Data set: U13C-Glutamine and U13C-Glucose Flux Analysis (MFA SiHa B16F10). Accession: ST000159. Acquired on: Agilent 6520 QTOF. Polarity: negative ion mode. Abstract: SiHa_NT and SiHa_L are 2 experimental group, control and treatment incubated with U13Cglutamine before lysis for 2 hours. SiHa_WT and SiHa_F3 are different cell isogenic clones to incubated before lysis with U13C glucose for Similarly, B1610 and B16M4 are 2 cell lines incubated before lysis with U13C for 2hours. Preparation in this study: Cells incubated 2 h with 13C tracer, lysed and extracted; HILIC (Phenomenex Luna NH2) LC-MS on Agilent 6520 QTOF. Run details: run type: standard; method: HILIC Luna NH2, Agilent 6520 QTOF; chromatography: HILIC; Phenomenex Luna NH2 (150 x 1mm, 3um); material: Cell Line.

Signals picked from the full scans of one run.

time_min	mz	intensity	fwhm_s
1.53	202.052	7.5e2	22
1.55	205.160	8.5e2	25
1.55	352.859	8.3e2	16
1.55	353.135	7.2e2	14
1.58	212.076	1.2e3	17
1.60	176.983	1.1e3	37
1.60	318.150	7.5e2	11
1.62	367.242	1.2e3	36
1.62	474.843	1.1e3	14
1.62	334.141	1.0e3	25
1.62	339.035	8.0e2	21
1.68	389.307	1.6e3	25
1.68	407.155	8.5e2	23
1.70	272.103	1.2e3	12
1.70	261.057	9.8e2	21
1.72	600.236	1.1e3	50
1.73	443.132	1.5e3	20
1.73	393.289	7.2e2	7
1.75	352.856	7.3e2	18
1.77	442.140	9.4e2	9
1.77	254.903	7.4e2	7
1.78	418.074	7.8e2	11
1.87	318.149	1.6e3	19
1.87	329.095	1.1e3	27
1.87	312.985	8.1e2	27
1.88	285.047	1.5e3	47
1.88	291.100	1.4e3	28
1.88	473.283	1.3e3	20
1.88	448.260	1.1e3	11
1.88	377.186	1.1e3	21
1.88	277.119	1.1e3	14
1.88	175.162	9.2e2	42
1.88	393.149	9.0e2	8
1.88	122.968	7.9e2	42
1.88	483.292	7.5e2	9
1.90	176.983	1.6e3	31
1.90	234.923	1.5e3	25
1.90	291.104	1.5e3	10
1.90	475.302	1.4e3	32
1.90	432.262	1.4e3	37
1.90	347.094	1.4e3	20
1.90	389.121	1.4e3	10
1.90	473.289	1.3e3	9
1.90	423.099	9.8e2	11
1.90	372.121	9.1e2	16
1.90	487.273	7.7e2	13
1.90	306.070	7.5e2	4
1.90	422.116	7.3e2	8
1.92	327.025	1.6e3	14
1.92	334.144	1.3e3	25
1.92	202.054	1.2e3	14
1.92	332.096	1.1e3	14
1.92	418.251	1.0e3	8
1.92	390.132	9.4e2	10
1.92	402.999	7.7e2	15
1.92	519.309	7.7e2	15
1.92	196.996	7.4e2	17
1.92	391.125	7.2e2	9
1.93	304.062	1.5e3	28
1.93	61.990	1.4e3	13
1.93	448.266	9.8e2	26
1.93	581.361	8.6e2	20
1.93	234.079	8.3e2	7
1.93	431.180	7.8e2	15
1.95	449.287	1.4e3	22
1.95	388.135	1.3e3	19
1.95	288.069	1.3e3	24
1.95	310.902	1.2e3	7
1.95	312.989	1.1e3	9
1.95	353.136	9.4e2	14
1.95	393.156	8.4e2	9
1.95	320.159	8.1e2	17
1.95	232.066	7.8e2	8
1.95	352.038	7.7e2	13
1.95	250.073	7.7e2	6
1.95	457.287	7.2e2	9
1.95	460.272	7.1e2	10
1.97	234.921	1.4e3	16
1.97	288.911	1.2e3	14
1.97	220.063	8.3e2	30
1.98	361.190	1.3e3	35
1.98	489.287	1.1e3	15
1.98	254.958	9.2e2	22
1.98	330.086	7.7e2	24
2.00	233.924	1.6e3	22
2.00	404.232	1.2e3	28
2.00	607.379	1.2e3	32
2.00	350.107	8.6e2	19
2.00	290.066	8.1e2	31
2.00	375.137	7.8e2	14
2.02	288.908	1.4e3	32
2.02	339.034	1.1e3	20
2.02	463.276	1.0e3	27
2.02	263.106	8.7e2	17
2.03	232.063	8.8e2	15
2.03	465.280	8.7e2	21
2.05	250.076	9.1e2	10
2.05	391.114	7.5e2	8
2.05	673.366	7.4e2	19
2.05	494.302	7.2e2	6
